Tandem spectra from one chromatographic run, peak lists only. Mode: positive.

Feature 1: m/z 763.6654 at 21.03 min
<463.302, 0.654>
<464.349, 0.169>
<465.345, 0.528>
<466.340, 0.127>
<489.337, 0.084>
<601.453, 1.000>
<602.456, 0.382>
<727.544, 0.078>
<745.496, 0.509>
<746.529, 0.256>

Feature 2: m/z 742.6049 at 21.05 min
<439.292, 0.099>
<461.307, 0.386>
<462.362, 0.124>
<463.306, 0.153>
<485.279, 1.000>
<486.320, 0.327>
<575.423, 0.229>
<576.441, 0.107>
<597.392, 0.829>
<598.390, 0.461>

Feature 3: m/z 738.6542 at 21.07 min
<439.329, 0.491>
<440.350, 0.774>
<441.333, 0.420>
<463.309, 0.524>
<464.325, 1.000>
<465.316, 0.656>
<575.428, 0.221>
<576.448, 0.916>
<577.434, 0.858>
<721.516, 0.126>

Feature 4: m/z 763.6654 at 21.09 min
<463.330, 0.580>
<464.344, 0.200>
<465.357, 0.493>
<466.360, 0.149>
<489.277, 0.100>
<601.473, 1.000>
<602.475, 0.386>
<727.469, 0.083>
<745.428, 0.420>
<746.378, 0.323>

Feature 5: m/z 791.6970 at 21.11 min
<468.402, 0.112>
<491.500, 0.176>
<535.329, 0.222>
<601.572, 0.167>
<629.490, 0.329>
<647.405, 0.190>
<722.634, 0.162>
<755.587, 0.139>
<773.522, 1.000>
<774.462, 0.189>

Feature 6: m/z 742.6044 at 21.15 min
<439.314, 0.114>
<461.313, 0.378>
<462.279, 0.166>
<463.283, 0.165>
<485.289, 1.000>
<486.333, 0.464>
<575.400, 0.252>
<576.400, 0.153>
<597.428, 0.842>
<598.427, 0.589>

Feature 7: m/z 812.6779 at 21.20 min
<227.219, 0.025>
<293.284, 0.103>
<311.279, 0.171>
<341.400, 0.034>
<467.311, 1.000>
<511.296, 0.109>
<539.424, 0.029>
<623.563, 0.034>
<651.433, 0.107>
<795.536, 0.191>

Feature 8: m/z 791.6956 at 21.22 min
<467.362, 0.132>
<468.367, 0.195>
<469.412, 0.218>
<488.494, 0.119>
<490.382, 0.148>
<629.495, 0.227>
<647.378, 0.141>
<773.440, 1.000>
<774.043, 0.209>
<774.660, 0.496>

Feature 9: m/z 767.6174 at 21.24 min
<461.281, 0.081>
<463.308, 0.119>
<465.463, 0.086>
<485.262, 0.580>
<487.295, 0.371>
<489.289, 0.046>
<511.299, 0.229>
<595.497, 0.030>
<601.416, 0.208>
<623.419, 1.000>

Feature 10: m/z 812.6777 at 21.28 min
<227.259, 0.023>
<293.211, 0.092>
<311.180, 0.171>
<341.316, 0.027>
<467.331, 1.000>
<511.305, 0.128>
<539.296, 0.027>
<623.435, 0.025>
<651.390, 0.134>
<795.448, 0.178>

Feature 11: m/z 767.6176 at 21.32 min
<461.414, 0.103>
<463.337, 0.087>
<465.435, 0.053>
<485.289, 0.437>
<487.250, 0.366>
<511.277, 0.390>
<601.354, 0.293>
<623.426, 1.000>
<630.666, 0.043>
<698.830, 0.058>

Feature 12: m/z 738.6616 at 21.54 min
<437.257, 0.019>
<438.748, 0.014>
<439.294, 0.495>
<465.331, 1.000>
<467.313, 0.016>
<577.415, 0.913>
<721.373, 0.123>

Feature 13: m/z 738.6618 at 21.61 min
<438.766, 0.011>
<439.295, 0.511>
<465.322, 1.000>
<467.387, 0.012>
<576.827, 0.016>
<577.462, 0.925>
<721.407, 0.107>

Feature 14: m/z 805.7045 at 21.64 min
<533.546, 0.299>
<577.603, 0.113>
<586.864, 0.198>
<668.818, 1.000>
<669.858, 0.163>
<721.777, 0.174>
<737.762, 0.405>
<759.677, 0.145>
<788.047, 0.091>
<788.871, 0.118>

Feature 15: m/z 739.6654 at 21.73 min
<439.319, 0.543>
<440.322, 0.166>
<464.747, 0.017>
<465.341, 1.000>
<466.333, 0.354>
<577.491, 0.810>
<578.465, 0.413>
<721.339, 0.086>
<721.877, 0.029>
<722.432, 0.058>

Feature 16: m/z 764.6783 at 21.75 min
<263.164, 0.028>
<463.310, 0.394>
<465.319, 1.000>
<467.356, 0.521>
<491.325, 0.267>
<493.307, 0.034>
<575.416, 0.233>
<603.449, 0.956>
<729.608, 0.020>
<747.441, 0.188>

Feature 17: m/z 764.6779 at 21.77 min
<263.248, 0.038>
<463.303, 0.397>
<465.306, 0.923>
<465.831, 0.025>
<467.365, 0.517>
<491.360, 0.280>
<493.427, 0.034>
<575.407, 0.234>
<603.453, 1.000>
<747.406, 0.195>

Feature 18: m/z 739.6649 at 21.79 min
<439.364, 0.510>
<440.322, 0.220>
<464.753, 0.019>
<465.337, 1.000>
<466.343, 0.422>
<467.353, 0.016>
<577.455, 0.795>
<578.471, 0.530>
<721.431, 0.092>
<722.523, 0.081>

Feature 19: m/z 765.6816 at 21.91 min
<463.259, 0.555>
<465.327, 0.994>
<466.383, 0.275>
<467.361, 0.644>
<468.361, 0.167>
<491.345, 0.309>
<575.419, 0.284>
<603.460, 1.000>
<604.466, 0.321>
<747.474, 0.202>

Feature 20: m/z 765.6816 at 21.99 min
<463.297, 0.524>
<465.346, 0.977>
<466.359, 0.126>
<467.366, 0.624>
<468.377, 0.086>
<491.335, 0.282>
<575.425, 0.250>
<603.441, 1.000>
<604.453, 0.163>
<747.474, 0.209>

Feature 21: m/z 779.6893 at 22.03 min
<463.439, 0.588>
<479.449, 0.558>
<481.492, 1.000>
<491.377, 0.294>
<575.653, 0.378>
<577.009, 0.254>
<589.491, 0.473>
<617.556, 0.565>
<710.509, 0.540>
<711.651, 0.669>

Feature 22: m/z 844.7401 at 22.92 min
<545.406, 0.058>
<547.373, 0.401>
<549.439, 0.057>
<571.326, 0.099>
<573.408, 0.594>
<575.369, 0.080>
<599.447, 0.276>
<601.566, 0.037>
<809.580, 0.099>
<827.553, 1.000>

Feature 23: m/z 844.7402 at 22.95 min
<545.388, 0.078>
<547.376, 0.412>
<549.375, 0.106>
<571.397, 0.138>
<573.388, 0.696>
<575.468, 0.086>
<599.425, 0.281>
<601.541, 0.035>
<809.521, 0.119>
<827.594, 1.000>

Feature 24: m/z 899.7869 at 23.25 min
<571.501, 0.054>
<599.350, 0.091>
<600.451, 0.164>
<601.464, 0.167>
<602.446, 0.199>
<603.477, 0.036>
<643.353, 0.118>
<864.654, 0.073>
<881.659, 0.042>
<882.615, 1.000>

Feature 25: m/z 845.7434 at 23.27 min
<547.537, 0.143>
<548.202, 0.269>
<573.528, 0.312>
<574.592, 0.153>
<576.610, 0.166>
<599.187, 0.139>
<599.738, 0.167>
<600.471, 0.428>
<828.094, 0.101>
<828.773, 1.000>

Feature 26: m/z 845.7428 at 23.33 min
<547.434, 0.110>
<548.465, 0.160>
<550.420, 0.131>
<571.512, 0.093>
<572.385, 0.112>
<573.418, 0.143>
<574.412, 0.281>
<600.612, 0.110>
<810.589, 0.094>
<828.547, 1.000>

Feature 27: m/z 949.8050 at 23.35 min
<599.483, 0.061>
<600.492, 0.070>
<601.461, 0.083>
<602.396, 0.169>
<603.452, 0.128>
<604.521, 0.056>
<650.495, 0.104>
<651.477, 0.084>
<652.467, 0.186>
<932.653, 1.000>

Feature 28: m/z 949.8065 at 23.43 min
<575.576, 0.062>
<600.560, 0.082>
<601.518, 0.094>
<602.370, 0.100>
<649.551, 0.152>
<650.495, 0.122>
<651.311, 0.082>
<652.556, 0.155>
<914.742, 0.077>
<932.721, 1.000>

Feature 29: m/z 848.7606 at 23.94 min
<501.336, 0.361>
<549.546, 0.492>
<550.287, 0.351>
<573.238, 1.000>
<574.568, 0.329>
<575.176, 0.687>
<575.755, 0.474>
<576.412, 0.584>
<577.489, 0.676>
<831.851, 0.332>

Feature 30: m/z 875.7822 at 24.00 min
<575.409, 0.047>
<576.470, 0.096>
<577.419, 0.129>
<578.427, 0.092>
<600.380, 0.046>
<601.450, 0.112>
<602.423, 0.144>
<603.440, 0.050>
<840.881, 0.039>
<858.577, 1.000>

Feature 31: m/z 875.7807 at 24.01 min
<575.563, 0.061>
<576.523, 0.120>
<577.465, 0.137>
<578.458, 0.086>
<600.485, 0.070>
<601.429, 0.159>
<602.548, 0.127>
<604.551, 0.040>
<840.728, 0.063>
<858.594, 1.000>

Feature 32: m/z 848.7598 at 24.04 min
<261.143, 0.034>
<501.469, 0.096>
<550.227, 0.432>
<550.818, 0.018>
<551.513, 0.312>
<574.116, 0.341>
<575.387, 1.000>
<577.354, 0.095>
<813.737, 0.129>
<832.006, 0.078>

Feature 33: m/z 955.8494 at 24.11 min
<329.042, 0.057>
<351.960, 0.091>
<623.398, 0.403>
<625.478, 0.234>
<626.548, 0.299>
<672.530, 0.604>
<673.482, 1.000>
<675.429, 0.285>
<698.694, 0.359>
<701.366, 0.121>

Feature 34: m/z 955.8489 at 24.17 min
<605.774, 0.474>
<623.645, 0.429>
<625.830, 0.286>
<627.357, 0.215>
<647.361, 0.300>
<649.501, 0.289>
<671.450, 0.323>
<673.445, 1.000>
<675.452, 0.972>
<938.599, 0.268>

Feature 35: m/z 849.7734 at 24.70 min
<549.425, 0.247>
<550.408, 0.373>
<551.459, 0.151>
<552.419, 0.230>
<575.477, 0.522>
<576.455, 1.000>
<577.475, 0.188>
<578.457, 0.368>
<604.559, 0.042>
<832.451, 0.146>

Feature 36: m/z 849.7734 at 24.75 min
<549.421, 0.295>
<550.470, 0.328>
<551.492, 0.183>
<552.442, 0.254>
<575.468, 0.618>
<576.461, 1.000>
<577.450, 0.230>
<578.449, 0.342>
<604.459, 0.077>
<832.501, 0.192>

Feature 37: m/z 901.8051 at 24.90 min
<339.372, 0.026>
<601.437, 0.923>
<602.490, 1.000>
<603.509, 0.303>
<604.434, 0.318>
<627.449, 0.035>
<628.425, 0.036>
<866.584, 0.096>
<883.580, 0.182>
<884.616, 0.726>

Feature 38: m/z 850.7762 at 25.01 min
<550.476, 0.384>
<551.423, 0.285>
<552.371, 0.274>
<553.403, 0.249>
<575.386, 0.238>
<576.393, 0.921>
<577.474, 1.000>
<578.511, 0.229>
<579.413, 0.291>
<833.569, 0.237>

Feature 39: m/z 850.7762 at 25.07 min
<549.485, 0.178>
<550.381, 0.497>
<551.309, 0.250>
<552.466, 0.371>
<553.521, 0.403>
<575.522, 0.250>
<576.409, 1.000>
<577.525, 0.983>
<579.557, 0.618>
<833.587, 0.250>

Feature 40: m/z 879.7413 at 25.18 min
<575.440, 0.169>
<577.447, 0.150>
<597.425, 0.839>
<599.409, 0.579>
<601.448, 0.143>
<603.582, 0.018>
<622.852, 0.014>
<623.425, 1.000>
<625.410, 0.092>
<861.738, 0.015>

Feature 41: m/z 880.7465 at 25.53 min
<575.435, 0.145>
<576.454, 0.096>
<597.395, 0.973>
<598.414, 0.530>
<599.458, 0.620>
<600.490, 0.329>
<601.469, 0.153>
<602.470, 0.128>
<623.409, 1.000>
<624.378, 0.769>

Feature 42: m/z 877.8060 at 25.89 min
<576.520, 0.041>
<577.499, 0.668>
<578.429, 1.000>
<580.494, 0.015>
<603.474, 0.386>
<604.467, 0.654>
<606.505, 0.012>
<859.834, 0.014>
<860.552, 0.266>

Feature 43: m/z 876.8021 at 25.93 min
<575.422, 0.028>
<577.425, 1.000>
<579.493, 0.026>
<603.445, 0.613>
<859.548, 0.236>

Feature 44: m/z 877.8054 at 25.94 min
<575.452, 0.013>
<576.417, 0.031>
<577.448, 0.648>
<578.462, 1.000>
<579.489, 0.022>
<580.491, 0.015>
<603.495, 0.358>
<604.460, 0.676>
<859.742, 0.037>
<860.576, 0.269>

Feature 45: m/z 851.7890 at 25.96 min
<550.321, 0.013>
<551.422, 0.274>
<552.435, 0.415>
<577.420, 0.597>
<578.437, 1.000>
<834.383, 0.104>

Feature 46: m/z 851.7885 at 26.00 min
<551.424, 0.221>
<552.373, 0.435>
<577.441, 0.482>
<578.436, 1.000>
<580.481, 0.016>
<834.553, 0.080>

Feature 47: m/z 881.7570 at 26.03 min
<265.132, 0.011>
<577.451, 0.258>
<579.412, 0.011>
<580.440, 0.010>
<597.417, 0.033>
<599.403, 1.000>
<601.467, 0.012>
<603.442, 0.141>
<625.423, 0.725>

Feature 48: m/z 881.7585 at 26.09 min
<577.444, 0.217>
<579.480, 0.020>
<580.400, 0.036>
<597.365, 0.032>
<599.434, 1.000>
<601.457, 0.018>
<603.439, 0.153>
<606.552, 0.026>
<624.809, 0.020>
<625.427, 0.807>

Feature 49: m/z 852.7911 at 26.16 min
<551.169, 0.052>
<551.710, 0.171>
<552.451, 0.352>
<553.459, 0.557>
<576.947, 0.012>
<577.530, 0.218>
<578.470, 1.000>
<579.515, 0.800>
<835.660, 0.126>

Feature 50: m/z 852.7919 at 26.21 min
<323.336, 0.014>
<551.480, 0.130>
<552.457, 0.264>
<553.408, 0.328>
<577.457, 0.182>
<578.454, 0.747>
<579.460, 1.000>
<835.490, 0.103>

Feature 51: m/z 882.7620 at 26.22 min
<577.417, 0.227>
<578.413, 0.146>
<597.466, 0.030>
<598.385, 0.031>
<599.438, 1.000>
<600.448, 0.609>
<603.401, 0.131>
<604.384, 0.116>
<625.428, 0.674>
<626.401, 0.527>

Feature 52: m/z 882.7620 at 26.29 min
<577.425, 0.234>
<578.451, 0.161>
<597.469, 0.027>
<598.401, 0.031>
<599.442, 1.000>
<600.437, 0.604>
<603.504, 0.175>
<604.473, 0.089>
<625.480, 0.812>
<626.446, 0.453>

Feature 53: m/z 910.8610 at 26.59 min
<599.457, 0.162>
<600.517, 0.164>
<605.436, 0.259>
<624.551, 0.178>
<625.551, 0.309>
<626.398, 0.564>
<627.479, 1.000>
<628.570, 0.775>
<653.424, 0.283>
<654.544, 0.307>

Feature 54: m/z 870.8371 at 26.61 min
<582.475, 0.530>
<583.505, 1.000>
<584.514, 0.135>
<585.491, 0.212>
<588.524, 0.012>
<592.654, 0.011>
<600.511, 0.012>
<614.461, 0.016>
<852.783, 0.015>
<853.614, 0.120>

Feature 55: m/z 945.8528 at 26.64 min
<600.237, 0.107>
<616.770, 0.100>
<644.455, 0.063>
<671.545, 0.042>
<688.540, 0.362>
<899.856, 0.108>
<910.818, 0.047>
<928.748, 1.000>

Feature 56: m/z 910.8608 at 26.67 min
<599.537, 0.203>
<600.496, 0.542>
<604.484, 0.242>
<606.544, 0.231>
<625.554, 0.363>
<626.510, 0.631>
<627.476, 0.812>
<628.425, 1.000>
<653.557, 0.384>
<654.587, 0.504>

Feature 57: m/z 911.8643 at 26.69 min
<599.319, 0.609>
<600.607, 0.609>
<607.526, 0.260>
<626.505, 0.406>
<627.555, 0.821>
<628.522, 0.870>
<629.630, 0.337>
<654.571, 0.912>
<655.561, 1.000>
<893.884, 0.379>

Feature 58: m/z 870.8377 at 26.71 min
<582.515, 0.557>
<583.505, 1.000>
<584.528, 0.146>
<585.524, 0.224>
<588.562, 0.014>
<600.530, 0.017>
<613.580, 0.012>
<614.387, 0.017>
<853.600, 0.091>

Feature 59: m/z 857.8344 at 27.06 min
<541.437, 0.017>
<542.438, 0.868>
<555.884, 0.017>
<556.496, 0.214>
<583.496, 0.016>
<584.496, 1.000>
<640.587, 0.153>

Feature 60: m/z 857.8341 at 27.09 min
<541.429, 0.014>
<542.429, 0.895>
<556.451, 0.200>
<583.610, 0.013>
<584.502, 1.000>
<601.495, 0.013>
<640.569, 0.148>

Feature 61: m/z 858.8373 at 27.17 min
<542.493, 0.879>
<543.458, 0.896>
<556.483, 0.200>
<557.458, 0.195>
<584.522, 0.897>
<585.519, 1.000>
<602.576, 0.012>
<640.582, 0.105>
<641.548, 0.171>

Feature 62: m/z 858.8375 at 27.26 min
<541.930, 0.031>
<542.509, 1.000>
<543.469, 0.808>
<556.438, 0.164>
<557.560, 0.169>
<584.515, 0.849>
<585.532, 0.909>
<601.740, 0.013>
<640.541, 0.120>
<641.536, 0.162>

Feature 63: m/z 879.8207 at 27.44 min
<551.411, 0.064>
<552.430, 0.074>
<577.459, 0.428>
<578.470, 0.866>
<579.449, 0.282>
<580.426, 0.587>
<604.822, 0.021>
<605.507, 0.479>
<606.474, 1.000>
<862.495, 0.206>

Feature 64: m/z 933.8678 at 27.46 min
<577.575, 0.205>
<603.491, 0.495>
<604.428, 0.445>
<605.518, 0.675>
<606.632, 0.200>
<632.496, 0.536>
<633.509, 0.741>
<634.690, 1.000>
<635.418, 0.181>
<916.677, 0.997>

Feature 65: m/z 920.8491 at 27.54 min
<575.518, 0.588>
<576.546, 0.159>
<605.494, 0.236>
<620.576, 0.145>
<621.490, 0.452>
<633.727, 0.057>
<852.493, 0.208>
<862.736, 1.000>
<903.317, 0.330>
<903.951, 0.103>

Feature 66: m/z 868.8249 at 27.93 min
<579.384, 0.195>
<580.492, 1.000>
<581.563, 0.953>
<664.724, 0.013>

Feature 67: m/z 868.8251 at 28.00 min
<579.448, 0.332>
<580.438, 0.950>
<581.540, 1.000>
<822.587, 0.014>

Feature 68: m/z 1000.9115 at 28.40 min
<666.635, 0.128>
<688.659, 1.000>
<690.616, 0.122>
<864.672, 0.079>
<932.636, 0.023>

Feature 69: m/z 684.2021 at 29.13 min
<221.095, 0.032>
<266.986, 0.043>
<281.086, 0.019>
<295.018, 0.024>
<324.957, 0.029>
<340.944, 0.332>
<354.971, 0.138>
<358.704, 0.044>
<428.919, 1.000>
<615.918, 0.045>

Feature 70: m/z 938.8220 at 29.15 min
<597.366, 0.195>
<600.599, 0.240>
<626.554, 0.536>
<628.559, 0.209>
<634.712, 0.471>
<655.509, 0.522>
<656.512, 0.726>
<658.716, 0.176>
<681.494, 0.264>
<682.623, 1.000>

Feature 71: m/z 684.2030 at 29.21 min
<221.155, 0.029>
<266.999, 0.023>
<280.989, 0.050>
<340.963, 0.323>
<355.012, 0.205>
<358.327, 0.022>
<428.934, 1.000>
<429.474, 0.026>
<615.732, 0.071>
<666.583, 0.021>

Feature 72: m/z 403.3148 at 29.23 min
<189.996, 0.083>
<253.073, 0.058>
<266.009, 0.053>
<266.980, 0.263>
<276.952, 0.137>
<284.346, 0.195>
<320.935, 0.108>
<334.815, 1.000>
<344.811, 0.182>
<385.359, 0.130>

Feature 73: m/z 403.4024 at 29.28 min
<190.001, 0.059>
<266.010, 0.034>
<266.978, 0.225>
<274.965, 0.091>
<276.934, 0.129>
<284.329, 0.218>
<320.898, 0.109>
<334.945, 1.000>
<344.864, 0.199>
<385.239, 0.100>

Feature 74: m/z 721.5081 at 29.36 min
<526.905, 0.213>
<584.765, 0.341>
<638.909, 0.047>
<639.857, 0.088>
<652.675, 1.000>
<653.715, 0.420>
<662.050, 0.090>
<674.672, 0.096>
<675.587, 0.125>
<691.318, 0.113>

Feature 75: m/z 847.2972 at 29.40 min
<266.871, 0.156>
<547.452, 0.189>
<549.562, 0.319>
<573.501, 0.583>
<639.727, 0.065>
<709.545, 0.081>
<710.748, 0.759>
<778.770, 1.000>
<802.856, 0.137>
<829.410, 0.191>

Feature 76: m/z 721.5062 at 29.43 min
<227.233, 0.115>
<546.955, 0.086>
<568.962, 0.075>
<584.836, 1.000>
<592.732, 0.124>
<635.781, 0.098>
<652.719, 0.705>
<653.219, 0.222>
<653.942, 0.348>
<663.077, 0.126>

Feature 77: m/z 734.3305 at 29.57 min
<405.495, 0.095>
<474.542, 0.168>
<551.836, 0.200>
<597.720, 0.314>
<608.035, 0.087>
<619.869, 0.082>
<651.686, 0.086>
<665.737, 1.000>
<666.503, 0.390>
<689.144, 0.091>

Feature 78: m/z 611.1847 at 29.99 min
<221.098, 0.045>
<267.093, 0.052>
<268.132, 0.045>
<281.079, 0.044>
<282.003, 0.114>
<355.016, 0.747>
<355.985, 1.000>
<372.019, 0.060>
<474.780, 0.054>
<542.690, 0.083>

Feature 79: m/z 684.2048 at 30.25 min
<267.040, 0.020>
<281.144, 0.029>
<340.983, 0.338>
<355.050, 0.193>
<428.933, 1.000>
<445.190, 0.017>
<547.937, 0.038>
<615.623, 0.092>
<637.774, 0.019>
<666.703, 0.023>

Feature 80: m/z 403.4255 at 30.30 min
<189.869, 0.068>
<227.023, 0.058>
<266.927, 0.201>
<276.989, 0.124>
<284.281, 0.111>
<321.088, 0.061>
<329.089, 0.070>
<334.810, 1.000>
<344.893, 0.154>
<385.184, 0.110>

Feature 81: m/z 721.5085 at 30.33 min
<310.669, 0.142>
<570.628, 0.261>
<584.717, 1.000>
<593.820, 0.163>
<594.945, 0.539>
<604.865, 0.157>
<650.628, 0.205>
<652.837, 0.700>
<654.033, 0.136>
<675.310, 0.156>

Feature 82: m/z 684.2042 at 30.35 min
<221.113, 0.022>
<266.965, 0.037>
<281.153, 0.060>
<325.076, 0.029>
<340.964, 0.386>
<355.096, 0.213>
<358.859, 0.013>
<428.924, 1.000>
<445.047, 0.025>
<615.879, 0.045>

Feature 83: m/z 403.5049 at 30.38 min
<189.979, 0.068>
<226.986, 0.075>
<267.012, 0.460>
<277.020, 0.188>
<283.343, 0.128>
<318.043, 0.066>
<329.014, 0.057>
<334.841, 1.000>
<345.015, 0.186>
<358.437, 0.062>

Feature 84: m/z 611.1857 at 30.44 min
<221.129, 0.053>
<267.037, 0.057>
<267.948, 0.062>
<281.034, 0.085>
<282.036, 0.102>
<283.292, 0.050>
<354.974, 0.577>
<355.972, 1.000>
<372.018, 0.096>
<542.850, 0.098>

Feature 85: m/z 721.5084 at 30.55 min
<449.089, 0.093>
<516.782, 0.072>
<584.853, 0.696>
<585.812, 0.090>
<594.787, 0.173>
<595.538, 0.088>
<635.815, 0.100>
<639.691, 0.079>
<652.835, 1.000>
<674.979, 0.121>

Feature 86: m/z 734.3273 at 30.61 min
<199.091, 0.040>
<283.224, 0.080>
<583.947, 0.120>
<597.863, 0.868>
<598.677, 0.096>
<605.727, 0.040>
<665.137, 0.098>
<665.732, 1.000>
<676.000, 0.039>
<716.299, 0.131>

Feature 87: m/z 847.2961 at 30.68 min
<549.457, 0.256>
<551.091, 0.032>
<573.501, 0.404>
<628.961, 0.100>
<672.943, 0.079>
<696.636, 0.034>
<710.905, 1.000>
<778.653, 0.613>
<828.818, 0.038>
<830.455, 0.039>

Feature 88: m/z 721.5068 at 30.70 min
<504.044, 0.094>
<570.961, 0.090>
<584.734, 1.000>
<585.866, 0.094>
<594.767, 0.131>
<652.578, 0.863>
<653.494, 0.433>
<654.201, 0.235>
<663.685, 0.094>
<674.603, 0.374>

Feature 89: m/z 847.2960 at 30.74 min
<549.426, 0.197>
<573.494, 0.218>
<612.309, 0.073>
<695.596, 0.111>
<710.810, 0.287>
<765.870, 0.120>
<778.789, 1.000>
<812.041, 0.071>
<813.143, 0.076>
<829.540, 0.254>

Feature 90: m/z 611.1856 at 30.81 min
<221.058, 0.070>
<222.232, 0.041>
<266.961, 0.066>
<281.097, 0.077>
<282.127, 0.041>
<354.941, 0.545>
<355.959, 1.000>
<372.013, 0.100>
<474.814, 0.047>
<542.609, 0.054>

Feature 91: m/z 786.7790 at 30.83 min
<582.727, 0.042>
<650.599, 1.000>
<682.952, 0.081>
<718.229, 0.136>
<718.734, 0.818>
<756.545, 0.049>
<768.592, 0.163>
<769.318, 0.170>

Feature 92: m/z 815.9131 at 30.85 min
<479.818, 0.046>
<679.728, 0.211>
<708.545, 0.052>
<747.701, 1.000>
<792.319, 0.117>

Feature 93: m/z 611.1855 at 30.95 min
<221.117, 0.029>
<222.011, 0.062>
<267.041, 0.073>
<268.097, 0.084>
<281.142, 0.138>
<282.193, 0.090>
<355.036, 0.771>
<356.088, 1.000>
<474.763, 0.060>
<542.790, 0.188>

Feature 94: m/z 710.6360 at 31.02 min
<549.589, 0.072>
<560.903, 0.110>
<573.678, 0.068>
<574.828, 0.406>
<584.822, 0.109>
<603.131, 0.074>
<627.672, 0.076>
<641.914, 0.507>
<642.746, 1.000>
<665.233, 0.227>

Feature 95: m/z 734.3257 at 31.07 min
<580.689, 0.196>
<597.784, 0.274>
<607.930, 0.078>
<648.918, 0.082>
<651.870, 0.059>
<665.663, 1.000>
<666.628, 0.232>
<673.566, 0.073>
<687.953, 0.063>
<728.049, 0.069>

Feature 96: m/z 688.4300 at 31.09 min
<344.039, 0.166>
<345.025, 0.172>
<357.187, 0.152>
<430.999, 0.572>
<432.140, 0.198>
<534.461, 0.158>
<551.712, 0.202>
<619.683, 1.000>
<620.850, 0.549>
<641.825, 0.148>

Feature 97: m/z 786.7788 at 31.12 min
<582.992, 0.103>
<626.727, 0.033>
<650.603, 0.212>
<682.593, 0.085>
<688.766, 0.057>
<705.071, 0.216>
<718.767, 1.000>
<728.632, 0.111>
<740.777, 0.169>
<766.686, 0.054>

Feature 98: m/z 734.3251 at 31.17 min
<254.818, 0.029>
<478.406, 0.072>
<520.822, 0.120>
<571.909, 0.032>
<572.727, 0.138>
<573.731, 0.131>
<651.415, 0.084>
<665.704, 0.645>
<666.676, 1.000>
<687.660, 0.166>

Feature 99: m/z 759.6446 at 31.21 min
<221.204, 0.152>
<265.194, 0.091>
<281.116, 1.000>
<282.105, 0.361>
<342.018, 0.167>
<429.976, 0.178>
<502.998, 0.170>
<503.917, 0.175>
<690.879, 0.262>
<691.696, 0.149>

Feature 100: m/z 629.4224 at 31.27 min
<327.405, 0.147>
<468.849, 0.339>
<560.869, 1.000>
<561.892, 0.316>
<569.454, 0.338>
<582.554, 0.297>
<584.727, 0.088>
<596.735, 0.276>
<597.871, 0.145>
<599.909, 0.058>

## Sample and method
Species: Mus musculus
MS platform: LTQ-FT Thermo Scientific
Study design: Lipid droplets were isolated from hepatocytes of mice that were fed normal chow, fasted, or fed a high-fat diet. Lipidomic profiles of triacylglycerols and phospholipids were compared to see how nutritional stress changes the lipid droplet lipidome.
Genotype: wild type
Method: TG positive mode LC-MS, LTQ ion trap
Treatment: fed normal chow diet
Material: hepatocyte lipid droplets
Study: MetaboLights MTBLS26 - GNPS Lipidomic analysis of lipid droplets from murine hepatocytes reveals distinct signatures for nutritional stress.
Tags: murine
